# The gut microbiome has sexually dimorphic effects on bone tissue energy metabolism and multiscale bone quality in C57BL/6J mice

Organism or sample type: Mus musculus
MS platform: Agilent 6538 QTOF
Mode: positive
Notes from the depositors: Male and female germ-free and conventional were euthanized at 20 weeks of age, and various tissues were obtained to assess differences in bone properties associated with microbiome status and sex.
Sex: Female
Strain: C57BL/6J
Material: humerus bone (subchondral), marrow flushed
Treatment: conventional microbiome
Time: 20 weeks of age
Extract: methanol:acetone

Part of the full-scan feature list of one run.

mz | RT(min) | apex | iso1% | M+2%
666.444 | 1.59 | 2.1e4 | - | -
386.230 | 1.59 | 1.3e4 | - | -
681.413 | 1.59 | 1.3e4 | - | -
861.487 | 1.62 | 2.6e4 | 50 | -
195.117 | 1.62 | 1.9e4 | - | -
217.103 | 1.64 | 5.8e5 | 10 | -
841.566 | 1.64 | 2.9e4 | - | -
363.155 | 1.64 | 1.9e4 | - | -
532.323 | 1.64 | 1.2e4 | - | -
465.222 | 1.64 | 1.0e4 | - | -
391.188 | 1.64 | 8.4e3 | - | -
173.076 | 1.66 | 3.2e4 | - | -
794.551 | 1.66 | 2.2e4 | 45 | -
766.521 | 1.66 | 1.1e4 | - | -
771.478 | 1.69 | 1.9e4 | - | -
783.551 | 1.69 | 1.3e4 | - | -
757.458 | 1.71 | 6.4e5 | 42 | 11
752.509 | 1.71 | 3.4e5 | 47 | 12
773.440 | 1.71 | 9.8e4 | 43 | 18
783.542 | 1.71 | 1.4e4 | - | -
755.507 | 1.71 | 9.8e3 | - | -
825.451 | 1.71 | 9.0e3 | - | -
792.562 | 1.73 | 2.0e4 | 49 | -
725.433 | 1.73 | 1.2e4 | - | -
709.467 | 1.75 | 7.2e4 | 40 | 9
704.511 | 1.75 | 4.8e4 | 38 | -
435.215 | 1.78 | 9.4e3 | - | -
102.088 | 1.84 | 5.3e4 | - | -
509.252 | 1.84 | 9.9e3 | - | -
810.551 | 1.84 | 8.6e3 | - | -
817.457 | 1.87 | 4.6e4 | 45 | 19
815.500 | 1.87 | 1.6e4 | - | -
838.583 | 1.87 | 1.2e4 | 53 | -
204.118 | 1.87 | 8.6e3 | - | -
801.487 | 1.89 | 4.6e5 | 44 | 11
796.533 | 1.89 | 2.0e5 | 53 | 17
884.587 | 1.89 | 2.4e4 | - | -
160.132 | 1.89 | 1.4e4 | - | -
827.571 | 1.89 | 8.7e3 | - | -
869.477 | 1.89 | 8.7e3 | - | -
